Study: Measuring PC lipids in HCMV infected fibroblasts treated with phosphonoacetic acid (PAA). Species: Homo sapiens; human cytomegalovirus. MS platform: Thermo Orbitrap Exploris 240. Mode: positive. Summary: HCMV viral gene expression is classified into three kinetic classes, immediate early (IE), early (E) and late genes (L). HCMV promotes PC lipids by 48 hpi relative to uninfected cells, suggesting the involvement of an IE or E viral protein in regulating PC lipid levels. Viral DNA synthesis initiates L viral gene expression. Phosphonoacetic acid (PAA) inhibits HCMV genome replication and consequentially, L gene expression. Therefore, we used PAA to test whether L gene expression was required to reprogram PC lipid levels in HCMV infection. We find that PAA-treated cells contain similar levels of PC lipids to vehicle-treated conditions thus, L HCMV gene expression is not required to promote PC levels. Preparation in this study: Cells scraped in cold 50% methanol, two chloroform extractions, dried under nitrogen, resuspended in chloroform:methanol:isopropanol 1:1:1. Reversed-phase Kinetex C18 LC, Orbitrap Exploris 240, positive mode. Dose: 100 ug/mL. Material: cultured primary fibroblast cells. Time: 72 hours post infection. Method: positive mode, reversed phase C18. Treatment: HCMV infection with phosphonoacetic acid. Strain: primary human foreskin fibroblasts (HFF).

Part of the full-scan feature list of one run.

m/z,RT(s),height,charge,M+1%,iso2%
885.7876,778,2.2e5,-,-,-
798.7124,778,1.8e5,-,-,-
1040.9577,778,1.7e5,1,69,-
950.9076,779,3.8e5,1,86,-
956.8636,779,3.7e5,-,-,-
452.3937,779,6.3e4,-,-,-
819.5173,780,3.1e5,-,-,-
944.8630,780,1.4e5,-,-,-
624.2359,780,1.4e5,-,-,-
872.6514,780,7.3e4,-,-,-
710.6808,781,2.1e5,1,54,-
715.6365,781,1.1e5,-,-,-
468.0051,781,1.0e5,-,-,-
762.2194,781,6.7e4,-,-,-
536.1647,781,6.6e4,-,-,-
948.8950,782,9.4e5,1,83,-
911.8033,782,3.3e5,1,66,-
794.7749,782,1.1e5,-,-,-
753.5681,782,9.9e4,-,-,-
1066.9748,782,7.5e4,-,-,-
976.9254,783,8.1e5,1,75,23
832.7903,783,7.4e5,1,58,16
962.9107,783,7.2e5,1,73,-
753.6517,783,3.8e5,1,54,-
818.7748,783,3.7e5,1,63,27
804.7596,784,4.2e5,1,65,-
982.8797,784,1.8e5,1,60,-
216.1958,784,1.2e5,-,-,-
927.7779,784,1.1e5,1,88,-
372.3190,784,1.1e5,-,-,-
610.6244,784,8.3e4,-,-,-
497.3812,784,7.6e4,-,-,-
213.2042,784,6.8e4,-,-,-
281.1655,784,6.4e4,-,-,-
953.7934,785,1.1e5,-,-,-
237.1962,785,8.3e4,-,-,-
238.1025,785,8.3e4,-,-,-
651.8663,785,6.8e4,-,-,-
974.9107,785,7.5e5,1,59,-
1002.9414,785,5.3e5,1,71,24
988.9262,785,4.7e5,1,67,-
937.8196,785,2.0e5,-,-,-
488.8723,785,1.1e5,-,-,-
705.4210,785,7.1e4,-,-,-
1016.9573,786,7.4e5,1,85,28
236.1726,786,7.4e4,-,-,-
596.6087,786,7.2e4,-,-,-
736.6960,787,9.2e4,-,-,-
626.2822,787,8.3e4,-,-,-
922.9153,788,1.4e5,1,81,-
220.1776,788,7.3e4,-,-,-
560.8706,788,7.3e4,-,-,-
238.1671,788,6.4e4,-,-,-
816.7589,789,5.7e5,1,51,-
830.7746,789,3.1e5,1,56,-
737.5460,789,3.0e5,-,-,-
838.8208,789,2.2e5,1,55,-
908.8993,789,8.1e4,-,-,-
958.8793,790,7.3e5,1,76,28
1042.9737,790,4.0e5,1,61,37
858.8054,790,3.4e5,1,83,30
1028.9575,790,2.6e5,1,49,-
844.7898,790,2.0e5,1,63,-
779.6676,790,1.9e5,1,55,-
300.0722,790,8.2e4,-,-,-
220.2060,790,7.9e4,-,-,-
761.5885,790,7.9e4,-,-,-
894.8493,790,6.8e4,-,-,-
1000.9262,791,3.1e5,1,64,-
1014.9418,791,2.4e5,1,67,-
703.6363,791,1.5e5,-,-,-
782.7698,791,1.3e5,-,-,-
963.8343,791,9.0e4,-,-,-
864.8375,792,3.9e5,1,64,24
920.8638,792,2.0e5,1,64,-
934.9154,792,1.6e5,-,-,-
948.9319,793,2.4e5,1,74,-
562.4016,793,1.2e5,-,-,-
920.9001,793,1.1e5,1,70,-
778.5542,793,9.3e4,-,-,-
732.5516,793,8.7e4,-,-,-
547.4181,793,7.5e4,-,-,-
562.4464,793,7.5e4,-,-,-
729.6518,794,8.9e5,1,57,16
780.7588,794,5.9e5,1,54,-
906.8844,794,1.9e5,1,72,-
482.4048,794,1.7e5,-,-,-
1120.9323,794,9.6e4,-,-,-
794.7746,795,5.3e5,1,62,-
762.7119,795,2.9e5,1,47,-
1056.2969,795,2.1e5,-,-,-
745.6264,795,1.6e5,1,65,-
872.6509,795,1.0e5,-,-,-
496.4197,795,9.3e4,-,-,-
843.7773,795,9.1e4,-,-,-
695.7217,795,9.1e4,-,-,-
804.7596,795,8.6e4,-,-,-
1119.9289,795,8.5e4,-,-,-
800.7277,796,3.4e5,1,62,-
1068.9894,796,1.4e5,1,73,-
891.8556,796,1.2e5,-,-,-
884.8216,796,1.1e5,-,-,-
1056.7956,796,9.6e4,-,-,-
975.9501,796,7.5e4,-,-,-
1054.9736,796,7.4e4,3,196,-
485.4673,796,6.3e4,-,-,-
984.8954,797,2.3e5,1,88,42
946.8801,797,2.2e5,1,67,-
920.8429,797,1.3e5,-,-,-
515.8912,797,1.1e5,-,-,-
556.2546,797,9.1e4,-,-,-
533.4392,797,8.4e4,-,-,-
878.8155,797,7.0e4,-,-,-
890.8533,798,1.1e5,-,-,-
762.2202,798,7.1e4,-,-,-
970.8588,799,1.2e5,-,-,-
1026.9431,799,1.0e5,-,-,-
217.1070,799,6.8e4,-,-,-
974.9467,799,6.3e4,-,-,-
806.7746,800,3.5e5,1,68,-
685.4352,800,6.7e4,-,-,-
575.1751,800,6.3e4,-,-,-
422.3265,800,6.2e4,-,-,-
792.7592,801,8.2e5,1,62,-
834.8056,801,5.8e5,1,70,17
992.9560,801,3.1e5,1,64,30
755.6675,801,3.0e5,-,-,-
756.6709,801,2.7e5,1,32,-
820.7905,801,2.7e5,1,65,-
950.9098,801,1.8e5,1,75,-
979.9456,801,9.9e4,-,-,-
908.8638,802,4.4e5,1,60,21
964.9261,802,1.6e5,1,46,-
972.8956,802,1.3e5,-,-,-
771.6417,802,1.0e5,-,-,-
790.5586,802,6.7e4,-,-,-
826.7437,803,2.7e5,1,60,-
240.2323,803,7.0e4,-,-,-
438.3784,803,6.9e4,-,-,-
530.4204,804,9.0e4,-,-,-
1018.9726,805,5.8e5,1,76,27
976.9259,805,4.5e5,1,65,-
1004.9555,805,3.8e5,1,72,27
990.9423,805,3.3e5,1,79,-
939.8344,805,1.5e5,-,-,-
862.6474,805,6.7e4,-,-,-
1092.8075,806,1.5e5,2,151,-
251.1641,806,8.8e4,-,-,-
699.2557,806,8.7e4,-,-,-
436.3419,807,1.4e5,-,-,-
468.0054,807,8.2e4,-,-,-
612.1818,807,6.7e4,-,-,-
1002.9423,808,5.9e5,1,75,-
738.7120,808,2.0e5,-,-,-
1010.9111,808,1.1e5,-,-,-
687.2010,808,9.2e4,-,-,-
981.8251,808,8.5e4,-,-,-
526.1707,808,6.3e4,-,-,-
1044.9888,809,7.5e5,1,85,34
860.8216,809,6.9e5,1,78,29
1030.9727,809,5.4e5,1,73,27
832.7903,809,5.3e5,1,68,-
846.8056,809,4.3e5,1,66,25
1016.9580,809,4.2e5,1,74,-
781.6829,809,4.0e5,1,65,-
965.8505,809,2.2e5,1,44,-
797.6570,809,1.3e5,-,-,-
447.3468,809,9.0e4,-,-,-
803.7425,810,2.4e5,1,45,-
834.2393,810,1.7e5,-,-,-
624.2356,810,1.2e5,-,-,-
626.2820,810,7.5e4,-,-,-
719.4361,810,7.5e4,-,-,-
306.2904,810,7.0e4,-,-,-
576.2969,810,6.2e4,-,-,-
312.3262,811,1.1e5,-,-,-
661.6162,811,7.7e4,-,-,-
367.2630,811,7.4e4,-,-,-
786.6013,811,6.9e4,-,-,-
1011.9142,811,6.9e4,-,-,-
805.5497,812,1.7e5,-,-,-
764.7281,812,1.5e5,1,61,-
790.5590,812,8.5e4,-,-,-
1071.0047,812,4.9e5,1,89,40
1028.9580,812,4.8e5,1,65,-
1042.9736,812,3.5e5,1,66,-
1056.9897,812,3.5e5,1,91,-
866.8537,813,1.3e5,-,-,-
991.8665,813,1.2e5,-,-,-
431.2375,813,9.0e4,-,-,-
1129.8157,814,1.5e5,2,166,-
844.7908,814,1.1e5,1,86,-
489.3128,814,9.8e4,-,-,-
802.7437,815,2.5e5,-,-,-
948.8952,815,1.5e5,-,-,-
318.2443,815,7.5e4,-,-,-
467.3824,815,6.7e4,-,-,-
279.0932,816,2.2e5,-,-,-
422.3263,816,8.1e4,-,-,-
544.1376,816,8.1e4,-,-,-
892.8692,817,1.2e5,1,55,-
922.8571,818,3.1e5,-,-,-
923.8619,818,2.9e5,-,-,-
226.2165,818,2.0e5,-,-,-
976.9629,818,1.1e5,-,-,-
800.5948,818,9.7e4,-,-,-
778.5897,818,9.7e4,-,-,-
705.4210,818,8.2e4,-,-,-
237.1961,818,7.5e4,-,-,-
1013.9290,819,2.2e5,1,50,-
379.9163,819,1.3e5,-,-,-
1097.0205,819,7.2e4,-,-,-
718.8367,819,6.5e4,-,-,-
974.9113,820,2.7e5,1,68,-
1012.9263,820,1.9e5,-,-,-
558.4517,820,1.1e5,-,-,-
550.4100,820,1.0e5,-,-,-
680.7027,820,9.1e4,-,-,-
1098.0246,820,9.1e4,-,-,-
668.6937,820,6.9e4,-,-,-
547.4183,820,6.8e4,-,-,-
640.6623,820,6.6e4,-,-,-
907.2597,820,6.5e4,-,-,-
1487.4212,821,6.4e5,1,94,64
948.8727,821,5.4e5,1,70,24
773.6573,821,5.3e5,1,49,-
828.7583,821,3.9e5,1,55,-
1492.3755,821,2.9e5,1,91,-
1147.9603,821,2.7e5,1,89,-
735.7018,821,1.7e5,-,-,-
1032.9710,821,1.3e5,-,-,-
870.8067,821,1.2e5,-,-,-
918.8851,821,1.2e5,-,-,-
724.5337,821,1.0e5,-,-,-
564.4256,821,1.0e5,-,-,-
512.4153,821,7.3e4,-,-,-
355.0697,821,7.1e4,-,-,-
596.6085,822,7.8e4,-,-,-
1000.9268,823,1.7e5,1,84,-
1168.3234,823,1.5e5,-,-,-
1002.9792,823,8.5e4,-,-,-
1007.9748,824,1.3e5,-,-,-
1165.8236,824,1.0e5,2,165,-
738.5493,824,7.6e4,-,-,-
936.8954,825,4.4e5,1,77,-
1020.9871,825,2.9e5,1,75,-
805.7546,825,2.1e5,1,63,-
979.9453,825,1.5e5,-,-,-
992.9589,825,1.1e5,-,-,-
531.4620,825,1.1e5,-,-,-
591.4363,825,9.3e4,-,-,-
712.4858,825,7.1e4,-,-,-
217.1070,825,6.7e4,-,-,-
820.7903,826,9.1e5,1,53,-
862.8367,826,6.7e5,1,69,29
834.8059,826,5.3e5,1,51,-
783.6986,826,4.5e5,1,45,-
848.8218,826,3.9e5,1,71,-
530.4200,826,7.6e4,-,-,-
485.4675,826,7.3e4,-,-,-
695.7216,826,7.2e4,-,-,-
967.8666,827,1.6e5,1,95,-
799.6722,827,1.2e5,-,-,-
468.3889,827,6.9e4,-,-,-
1047.0042,828,9.0e5,1,80,24
1004.9578,828,7.6e5,1,64,33
1018.9735,828,4.0e5,1,70,-
854.7749,828,2.8e5,1,65,-
938.8673,828,6.5e4,-,-,-
536.1649,828,6.5e4,-,-,-
546.4518,829,1.4e5,-,-,-
544.1377,829,7.7e4,-,-,-
896.8224,829,7.6e4,1,80,-
732.5520,829,6.8e4,-,-,-
1038.9417,829,6.6e4,1,97,-
447.3467,830,8.0e4,-,-,-
497.3815,830,8.0e4,-,-,-
467.3825,830,7.9e4,-,-,-
1059.0042,831,6.3e5,1,61,25
1044.9894,831,4.9e5,1,80,-
993.8814,831,3.2e5,1,63,-
1009.8557,831,1.1e5,-,-,-
251.1641,831,7.9e4,-,-,-
545.4394,831,7.0e4,-,-,-
248.0255,832,9.1e4,-,-,-
687.2009,832,8.2e4,-,-,-
815.5853,832,6.8e4,-,-,-
804.7590,833,2.8e5,-,-,-
1204.3336,833,2.3e5,-,-,-
1203.3340,833,1.4e5,-,-,-
1204.8344,833,1.1e5,-,-,-
1010.8590,833,1.1e5,-,-,-
610.6241,833,7.6e4,-,-,-
700.2528,833,7.2e4,-,-,-
498.2435,833,7.1e4,-,-,-
766.7435,834,4.8e5,1,53,-
808.7908,834,3.2e5,1,71,-
850.8373,834,2.1e5,1,66,-
771.6991,834,2.0e5,1,55,-
1019.8978,834,1.5e5,1,90,-
846.8064,834,1.5e5,-,-,-
496.4197,834,9.0e4,-,-,-
1056.9890,835,4.8e5,1,68,-
1099.0365,835,4.6e5,1,80,35
1085.0204,835,3.4e5,1,67,37
311.2344,835,1.0e5,-,-,-
872.6510,835,9.9e4,-,-,-
237.1961,835,7.5e4,-,-,-
451.3753,835,7.5e4,-,-,-
719.4365,835,6.4e4,-,-,-
1071.0050,836,3.0e5,1,66,-
582.8621,836,8.2e4,-,-,-
614.4831,836,7.5e4,-,-,-
258.2703,836,6.9e4,-,-,-
835.2395,837,1.3e5,-,-,-
977.9300,837,1.1e5,1,49,-
920.9002,838,1.2e5,-,-,-
596.6088,839,8.0e4,-,-,-
561.4341,839,7.9e4,-,-,-
530.4201,839,7.9e4,-,-,-
830.7749,839,1.9e5,1,53,-
976.9259,839,1.7e5,-,-,-
624.2360,839,1.1e5,-,-,-
262.1518,839,7.8e4,-,-,-
230.2115,839,7.2e4,-,-,-
453.4780,839,6.3e4,-,-,-
213.2043,840,7.8e4,-,-,-
485.4674,840,6.4e4,-,-,-
950.8900,841,2.1e5,1,56,-
1002.9421,841,1.8e5,1,99,-
946.9161,841,1.3e5,1,73,-
1040.9585,841,1.1e5,-,-,-
1240.3454,841,9.7e4,2,124,-
707.4907,841,7.9e4,-,-,-
760.8217,841,6.6e4,-,-,-
988.9631,841,6.4e4,-,-,-
712.4862,842,9.0e4,-,-,-
536.1651,842,6.9e4,-,-,-
811.8094,843,2.1e5,-,-,-
591.4365,843,1.2e5,-,-,-
796.7903,844,5.2e5,1,62,-
759.6985,844,4.0e5,1,41,-
755.7468,844,2.7e5,-,-,-
810.8064,844,2.4e5,-,-,-
856.7905,845,5.4e5,1,65,20
1518.4732,845,3.7e5,1,46,-
754.7434,845,3.3e5,-,-,-
1517.4696,845,2.5e5,-,-,-
764.7351,845,1.8e5,-,-,-
898.8375,845,1.7e5,1,60,-
258.1799,845,1.4e5,-,-,-
890.8899,845,1.2e5,-,-,-
1171.0355,845,1.1e5,-,-,-
386.3783,845,1.1e5,-,-,-
515.8910,845,1.0e5,-,-,-
240.2321,845,9.1e4,-,-,-
520.4359,845,8.9e4,-,-,-
236.1726,845,7.9e4,-,-,-
311.2943,845,7.1e4,-,-,-
778.5897,845,7.0e4,-,-,-
221.1172,845,6.4e4,-,-,-
1543.4844,846,6.6e5,1,130,69
807.7714,846,6.5e5,1,62,-
1049.0182,846,4.1e5,1,60,18
801.6892,846,4.1e5,1,57,-
1175.9901,846,2.8e5,1,92,41
1035.0003,846,2.7e5,1,75,-
1548.4388,846,2.2e5,1,91,-
352.8976,846,1.8e5,-,-,-
763.7329,846,1.6e5,-,-,-
753.5677,846,1.2e5,-,-,-
517.4465,846,1.1e5,-,-,-
444.4046,846,1.1e5,-,-,-
626.2821,846,9.1e4,-,-,-
300.0722,846,8.6e4,-,-,-
266.2227,846,7.8e4,-,-,-
705.4204,846,7.6e4,-,-,-
556.2546,846,7.4e4,-,-,-
964.9261,847,6.2e5,1,80,30
228.2321,847,2.0e5,-,-,-
1006.9731,847,2.0e5,1,94,-
1277.8540,847,1.7e5,2,102,-
1020.9900,847,1.5e5,-,-,-
306.2903,847,7.5e4,-,-,-
1279.3528,848,1.2e5,2,120,-
1032.9887,849,6.1e5,1,68,-
611.1843,849,9.8e4,-,-,-
533.4020,849,7.2e4,-,-,-
707.4907,849,6.1e4,-,-,-
1075.0357,850,8.0e5,1,66,29
1047.0050,850,4.1e5,1,72,-
531.4620,850,7.6e4,-,-,-
1061.0193,851,5.1e5,1,70,34
995.8981,851,1.8e5,-,-,-
848.8217,851,1.6e5,1,71,-
876.8529,851,9.1e4,-,-,-
806.7748,852,3.7e5,-,-,-
1087.0356,852,3.7e5,1,78,-
1073.0211,852,3.6e5,1,70,-
283.2631,852,1.3e5,-,-,-
